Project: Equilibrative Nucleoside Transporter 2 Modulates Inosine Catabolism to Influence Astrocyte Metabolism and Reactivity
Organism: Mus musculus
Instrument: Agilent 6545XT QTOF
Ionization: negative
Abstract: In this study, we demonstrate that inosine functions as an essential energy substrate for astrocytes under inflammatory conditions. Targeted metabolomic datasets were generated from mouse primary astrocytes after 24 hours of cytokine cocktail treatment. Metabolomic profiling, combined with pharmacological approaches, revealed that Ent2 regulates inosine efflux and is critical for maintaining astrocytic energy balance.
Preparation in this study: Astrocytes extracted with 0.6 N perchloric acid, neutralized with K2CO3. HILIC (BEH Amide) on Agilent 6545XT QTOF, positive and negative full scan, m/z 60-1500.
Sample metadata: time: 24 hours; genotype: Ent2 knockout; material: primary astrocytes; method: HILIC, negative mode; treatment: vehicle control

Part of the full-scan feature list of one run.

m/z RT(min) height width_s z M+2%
112.1 1.83 4.7e2 8 - -
135.0 1.86 2.2e3 2 - -
92.9 1.86 2.1e3 3 - -
94.9 1.86 1.2e3 3 - -
189.0 1.86 9.1e2 2 - -
146.0 1.86 6.8e2 2 - -
134.9 1.86 4.6e2 2 - -
165.0 1.86 4.3e2 23 - -
198.0 1.87 5.3e3 3 1 29
258.9 1.87 3.7e3 2 1 -
166.0 1.87 1.1e3 2 - -
257.9 1.87 7.3e2 3 - -
88.0 1.87 5.7e2 3 - -
128.9 1.87 4.3e2 2 - -
234.0 1.88 4.0e2 2 - -
199.0 1.88 1.6e3 3 - -
97.0 1.89 1.5e3 9 - -
199.0 2.09 7.7e2 4 - -
258.9 2.11 4.1e3 4 1 10
257.9 2.11 7.7e2 5 - -
232.9 2.11 7.1e2 5 - -
128.9 2.11 5.1e2 2 - -
203.0 2.11 4.6e2 2 - -
83.0 2.12 1.3e4 7 - -
146.0 2.12 1.3e3 3 - -
130.9 2.12 6.5e2 3 - -
85.0 2.13 3.5e3 7 - -
92.9 2.13 1.9e3 8 - -
157.0 2.13 1.0e3 6 - -
94.9 2.13 1.0e3 9 - -
98.9 2.13 1.8e5 34 1 25
118.0 2.13 5.4e2 5 - -
175.1 2.13 4.5e2 3 - -
67.0 2.14 5.5e2 16 - -
219.0 2.14 5.2e2 4 - -
160.8 2.16 5.0e2 5 - -
162.8 2.16 4.4e2 7 - -
164.1 2.19 7.1e2 6 - -
89.0 2.24 9.6e2 5 - -
355.1 2.33 6.0e2 12 - -
216.1 2.34 2.2e3 4 - -
260.1 2.35 4.1e3 4 1 -
159.1 2.35 1.5e3 5 - -
218.1 2.38 1.7e3 5 - -
329.1 2.38 5.0e2 5 - -
201.0 2.41 4.0e2 8 - -
59.0 2.41 3.7e2 17 - -
65.0 2.42 5.8e2 3 - -
173.0 2.42 5.8e2 24 - -
130.1 2.43 2.1e3 16 - -
141.0 2.43 5.5e2 6 - -
154.9 2.43 4.4e2 22 - -
197.0 2.48 2.4e3 5 - -
134.1 2.48 1.0e3 3 - -
199.0 2.48 8.8e2 4 - -
89.0 2.48 8.1e2 3 - -
153.0 2.48 6.0e2 4 - -
214.0 2.48 9.9e4 4 1 22
117.0 2.48 1.6e3 5 - -
72.0 2.48 9.2e2 8 - -
140.0 2.48 8.2e2 4 - -
451.0 2.48 7.5e2 3 - -
127.0 2.48 5.9e2 5 - -
453.0 2.48 5.3e2 4 - -
328.0 2.53 1.0e4 3 1 -
148.0 2.53 1.8e3 3 - -
334.1 2.53 1.3e3 3 - -
108.0 2.53 5.5e2 5 - -
151.0 2.53 6.2e3 4 1 -
219.0 2.53 1.8e3 3 - -
212.0 2.53 1.0e3 3 - -
237.1 2.56 4.4e3 2 1 -
84.0 2.56 4.9e2 3 - -
74.0 2.56 4.8e2 3 - -
128.0 2.57 8.8e3 3 - -
146.0 2.57 7.4e2 5 - -
77.0 2.61 1.9e3 26 - -
165.0 2.63 1.2e3 19 - -
121.0 2.64 4.5e3 33 - -
249.0 2.71 1.8e3 8 - -
190.0 2.73 4.6e2 38 - -
146.0 2.74 1.2e3 19 - -
271.0 2.83 1.9e3 12 - -
352.1 2.87 2.9e3 2 - -
59.0 2.87 6.7e2 5 - -
206.0 2.88 4.3e2 2 - -
249.0 2.92 1.4e3 70 - -
180.1 2.92 6.8e2 13 - -
116.1 2.93 8.8e2 7 - -
173.0 2.93 4.8e2 12 - -
173.0 2.95 3.7e2 7 - -
237.1 3.00 1.1e3 5 - -
128.0 3.02 3.8e3 5 - -
499.0 3.04 4.1e2 3 - -
124.0 3.05 1.3e5 6 1 2
80.0 3.05 5.3e4 5 1 3
249.0 3.05 3.1e3 4 - -
146.0 3.08 4.4e2 4 - -
201.0 3.14 1.6e3 14 1 -
217.0 3.14 1.5e3 15 - -
181.1 3.17 9.0e2 7 - -
187.1 3.19 5.2e2 4 - -
154.9 3.21 9.8e2 8 - -
173.0 3.23 1.1e3 9 - -
77.0 3.24 1.9e3 13 - -
135.0 3.24 6.9e2 9 - -
119.0 3.28 4.3e3 2 - -
114.1 3.28 9.7e2 13 - -
141.0 3.29 2.4e3 5 - -
294.9 3.29 9.3e2 3 - -
644.8 3.29 4.6e2 2 - -
392.9 3.30 1.8e3 4 - -
115.0 3.30 1.2e3 5 - -
159.0 3.30 5.3e2 3 - -
394.9 3.30 5.3e2 4 - -
492.9 3.30 5.2e2 4 - -
588.8 3.31 2.7e3 8 - -
490.9 3.31 1.3e3 5 - -
840.7 3.31 4.0e2 3 - -
408.9 3.32 3.7e3 8 - -
506.9 3.32 3.2e3 6 1 30
310.9 3.32 2.2e3 8 - -
590.8 3.32 1.1e3 8 - -
410.9 3.32 9.5e2 7 - -
690.8 3.32 4.1e2 9 - -
788.8 3.32 4.0e2 9 - -
686.8 3.33 4.5e3 9 1 -
784.8 3.33 3.5e3 13 1 -
688.8 3.33 1.9e3 11 - -
604.9 3.33 1.9e3 9 - -
786.8 3.33 1.8e3 15 - -
983.7 3.33 4.4e2 11 - -
886.8 3.33 4.2e2 22 - -
159.0 3.34 1.3e4 3 - -
884.8 3.34 1.7e3 15 - -
981.7 3.34 6.4e2 11 - -
984.7 3.34 5.4e2 22 - -
882.8 3.35 2.4e3 19 1 -
606.9 3.35 6.7e2 13 - -
1176.7 3.35 6.2e2 20 - -
312.9 3.35 4.2e2 9 - -
980.7 3.37 2.7e3 20 - -
982.7 3.37 2.1e3 16 - -
1080.7 3.37 9.8e2 20 - -
1078.7 3.37 1.1e3 19 - -
256.0 3.39 1.2e3 27 - -
646.9 3.40 4.4e4 22 1 -
1178.7 3.40 6.1e2 14 - -
60.0 3.41 2.1e3 34 - -
159.0 3.42 1.6e4 24 - -
650.9 3.43 1.5e3 23 - -
746.8 3.44 1.2e4 20 - -
157.0 3.47 3.7e5 28 1 -
744.9 3.47 3.0e4 21 - -
648.9 3.47 1.5e4 22 - -
255.0 3.47 2.3e4 27 - -
453.9 3.47 1.2e3 25 - -
1042.8 3.47 6.1e2 17 - -
748.8 3.49 1.5e3 22 - -
1039.8 3.49 9.3e2 19 - -
355.9 3.49 9.2e2 26 - -
353.9 3.50 4.3e3 26 - -
745.9 3.50 2.7e3 21 - -
649.9 3.50 1.1e3 23 - -
842.8 3.52 1.6e4 20 1 -
940.8 3.52 6.3e3 20 - -
846.8 3.52 1.3e3 20 - -
1276.7 3.52 3.8e2 17 - -
747.9 3.52 1.2e3 22 - -
1088.8 3.52 4.2e2 15 - -
1136.8 3.53 1.0e3 19 - -
943.8 3.53 6.1e2 22 - -
1237.7 3.53 4.1e2 15 - -
1041.8 3.54 4.7e2 20 - -
452.9 3.55 1.8e4 24 - -
844.8 3.56 7.4e3 20 1 -
454.9 3.57 1.1e3 26 - -
356.9 3.57 6.6e2 24 - -
1038.8 3.58 2.8e3 19 - -
941.8 3.58 1.1e3 20 - -
1137.8 3.58 5.8e2 17 - -
942.8 3.59 3.9e3 19 - -
1040.8 3.59 2.0e3 19 - -
1138.8 3.59 1.0e3 17 1 -
944.8 3.59 8.5e2 22 - -
59.0 3.60 1.6e5 34 - -
352.9 3.60 9.8e4 26 - -
548.9 3.60 4.3e4 24 1 25
1236.7 3.60 9.2e2 16 - -
1234.7 3.60 6.1e2 17 1 -
1089.8 3.60 3.8e2 12 - -
1186.7 3.61 4.1e2 15 1 -
450.9 3.62 9.4e4 25 1 -
61.0 3.62 5.1e2 33 - -
354.9 3.62 1.3e4 26 - -
1334.7 3.62 5.9e2 16 1 -
257.0 3.64 2.3e3 27 - -
552.9 3.64 1.1e3 26 - -
160.0 3.64 6.2e2 28 - -
108.0 3.68 4.2e2 7 - -
88.0 3.69 1.1e3 9 - -
1024.8 3.72 6.6e2 7 - -
964.8 3.72 4.8e2 5 - -
827.9 3.73 6.5e2 5 - -
1022.8 3.75 9.7e2 5 1 -
532.9 3.76 1.5e4 5 1 21
630.9 3.76 1.2e4 5 1 25
728.9 3.76 7.5e3 5 1 -
826.9 3.76 4.7e3 5 - -
924.8 3.76 2.0e3 5 1 -
866.8 3.76 4.6e2 5 - -
434.9 3.77 3.4e4 5 1 13
337.0 3.77 3.1e4 4 1 8
239.0 3.77 1.7e4 4 1 6
810.9 3.77 4.0e3 2 - -
812.9 3.77 1.4e3 2 - -
419.0 3.77 3.6e4 2 1 7
516.9 3.77 1.4e4 2 1 14
614.9 3.77 1.0e4 2 1 22
696.9 3.77 6.6e3 2 - -
712.9 3.77 6.2e3 2 1 27
794.9 3.77 5.0e3 2 - -
321.0 3.78 4.2e4 2 1 3
501.0 3.78 2.2e4 2 - -
583.0 3.78 1.8e4 2 1 8
681.0 3.78 1.2e4 2 - -
599.0 3.78 1.1e4 2 - -
778.9 3.78 6.2e3 2 - -
503.0 3.78 1.7e3 2 - -
403.0 3.79 5.9e4 2 1 4
485.0 3.79 4.3e4 3 1 4
665.0 3.79 2.0e4 2 - -
747.0 3.79 1.6e4 2 1 -
763.0 3.79 7.3e3 2 - -
927.0 3.79 1.9e3 2 - -
667.0 3.79 1.8e3 2 - -
1009.0 3.79 1.3e3 2 - -
928.9 3.79 5.5e2 6 - -
868.8 3.79 4.3e2 6 - -
141.0 3.80 8.0e5 6 1 -
223.0 3.80 8.8e4 5 1 1
567.0 3.80 3.3e4 4 1 4
829.0 3.80 6.8e3 2 1 11
911.0 3.80 3.1e3 3 1 19
993.0 3.80 1.7e3 4 1 -
1075.0 3.80 8.2e2 3 - -
305.0 3.81 1.9e5 4 1 1
649.0 3.81 4.0e4 4 1 4
731.0 3.81 3.0e4 4 1 5
1157.0 3.81 4.8e2 3 - -
387.0 3.82 2.5e5 4 1 1
469.0 3.82 1.3e5 3 1 1
551.0 3.82 7.8e4 3 1 -
813.0 3.82 1.3e4 3 1 7
895.0 3.82 4.6e3 3 1 9
977.0 3.82 3.2e3 3 1 -
1059.0 3.82 1.4e3 3 1 -
1141.0 3.82 7.5e2 2 - -
1010.0 3.82 4.4e2 2 - -
1018.0 3.82 4.0e2 2 - -
633.0 3.82 6.5e4 3 1 1
715.0 3.82 4.4e4 3 1 2
797.0 3.82 1.3e4 3 1 3
879.0 3.82 4.3e3 2 1 -
345.0 3.82 1.9e3 3 - -
961.0 3.82 1.8e3 2 1 -
821.0 3.82 7.6e2 3 - -
1043.0 3.82 7.2e2 2 - -
985.0 3.82 6.5e2 2 - -
903.0 3.82 5.1e2 2 - -
1223.0 3.82 4.6e2 2 - -
575.0 3.83 1.6e3 4 - -
657.0 3.83 1.4e3 3 - -
739.0 3.83 1.0e3 3 - -
1001.0 3.83 6.4e2 3 - -
411.0 3.84 3.0e3 3 - -
493.0 3.84 1.4e3 4 - -
755.0 3.84 1.4e3 4 - -
673.0 3.84 1.3e3 4 - -
837.0 3.84 1.3e3 4 - -
919.0 3.84 8.8e2 4 - -
509.0 3.84 6.4e2 4 - -
1017.0 3.84 4.4e2 4 - -
345.0 3.85 2.9e3 2 - -
329.0 3.85 2.4e3 5 - -
591.0 3.85 1.8e3 5 - -
263.0 3.85 1.3e3 2 - -
427.0 3.85 9.4e2 5 - -
688.9 3.85 9.2e2 3 - -
770.9 3.85 8.5e2 3 - -
852.9 3.85 8.2e2 2 - -
525.0 3.85 5.6e2 2 - -
934.9 3.85 5.4e2 4 - -
427.0 3.86 1.4e3 4 - -
606.9 3.86 1.3e3 3 - -
509.0 3.86 1.0e3 3 - -
868.9 3.86 5.0e2 2 - -
97.0 3.86 4.1e2 6 - -
247.0 3.86 1.2e3 5 - -
361.0 3.86 1.1e3 3 - -
181.0 3.86 9.9e2 5 - -
524.9 3.86 6.8e2 4 - -
599.0 3.86 5.9e2 3 - -
443.0 3.86 5.3e2 2 - -
704.9 3.86 4.2e2 2 - -
622.9 3.87 6.1e2 4 - -
442.9 3.88 5.9e2 5 - -
337.0 3.88 5.5e2 4 - -
540.9 3.88 5.5e2 4 - -
376.9 3.88 4.1e2 7 - -
99.0 3.89 1.6e3 4 - -
279.0 3.89 4.1e2 2 - -
159.0 3.90 4.0e2 4 - -
157.0 3.91 5.7e3 7 - -
360.9 3.91 7.9e2 5 - -
156.0 3.91 5.2e2 5 - -
278.9 3.91 4.8e2 12 - -
119.0 3.92 5.7e3 4 1 -
221.0 3.92 8.6e2 2 - -
227.1 3.93 1.3e3 3 - -
88.0 3.93 5.2e2 5 - -
167.0 3.98 7.2e2 8 - -
74.0 3.99 1.0e3 12 - -
101.1 3.99 6.5e2 7 - -
145.1 4.00 1.1e4 7 1 -
127.1 4.00 1.9e3 7 - -
98.9 4.01 1.7e4 7 - -
100.9 4.01 5.0e3 9 - -
83.0 4.01 2.1e3 8 - -
183.0 4.01 7.5e2 7 - -
128.0 4.01 7.0e2 4 - -
104.0 4.07 1.7e3 9 - -
77.0 4.11 5.8e2 8 - -
168.0 4.11 3.8e2 6 - -
153.0 4.13 3.9e2 3 - -
242.1 4.14 1.2e4 6 1 -
316.1 4.14 5.0e3 5 1 -
171.0 4.14 6.9e2 4 - -
99.0 4.14 6.8e2 5 - -
85.0 4.15 9.4e3 2 - -
217.0 4.17 4.4e2 40 - -
85.0 4.21 2.0e4 3 1 -
167.0 4.21 5.7e2 3 - -
129.0 4.21 1.4e3 5 - -
87.0 4.23 2.4e3 4 - -
131.0 4.23 4.0e2 4 - -
536.1 4.26 7.4e2 5 - -
79.0 4.26 1.4e3 8 - -
61.0 4.26 4.5e2 18 - -
214.0 4.27 7.4e3 4 - -
140.0 4.28 1.0e3 4 - -
100.9 4.29 4.8e3 70 - -
98.9 4.30 1.8e4 70 - -
83.0 4.31 1.6e3 24 - -
320.1 4.31 3.8e2 3 - -
239.1 4.35 4.3e2 6 - -
87.0 4.36 3.0e3 6 - -
179.1 4.37 5.0e4 5 1 1
161.0 4.37 3.0e3 6 - -
99.0 4.37 1.1e3 9 - -
359.1 4.37 9.3e2 5 - -
71.0 4.37 6.4e2 5 - -
125.0 4.38 9.6e2 5 - -
117.0 4.41 1.3e3 7 - -
73.0 4.45 6.1e3 4 - -
103.0 4.46 7.3e2 4 - -
421.1 4.47 1.4e4 3 1 5
306.1 4.47 3.6e3 3 1 -
88.0 4.47 3.3e3 3 - -
174.0 4.47 2.0e3 3 - -
130.1 4.47 1.9e3 4 - -
147.0 4.47 1.1e3 4 - -
459.0 4.47 9.6e2 3 - -
129.0 4.47 7.7e2 3 - -
101.0 4.47 6.8e2 4 - -
115.0 4.47 6.3e2 4 - -
288.1 4.47 4.2e2 2 - -
121.0 4.48 1.0e3 35 - -
272.1 4.48 4.1e2 3 - -
419.1 4.49 2.5e3 4 1 -
146.0 4.52 2.0e4 4 1 -
184.0 4.52 2.0e3 5 - -
74.0 4.52 4.9e2 5 - -
331.1 4.52 4.0e2 2 - -
102.1 4.53 2.5e4 4 1 -
128.0 4.53 4.1e3 4 - -
168.0 4.53 1.3e3 5 - -
157.0 4.57 5.3e2 4 - -
154.9 4.58 4.3e2 6 - -
170.0 4.62 9.6e2 5 - -
307.1 4.62 6.3e2 4 - -
88.0 4.63 9.7e3 4 - -
132.0 4.63 8.6e3 4 - -
154.0 4.63 5.9e2 5 - -
89.0 4.65 2.6e3 4 - -
133.0 4.66 8.7e3 4 1 -
115.0 4.66 7.9e3 4 - -
71.0 4.66 7.1e3 5 - -
73.0 4.66 4.6e3 5 - -
110.1 4.68 4.8e2 5 - -
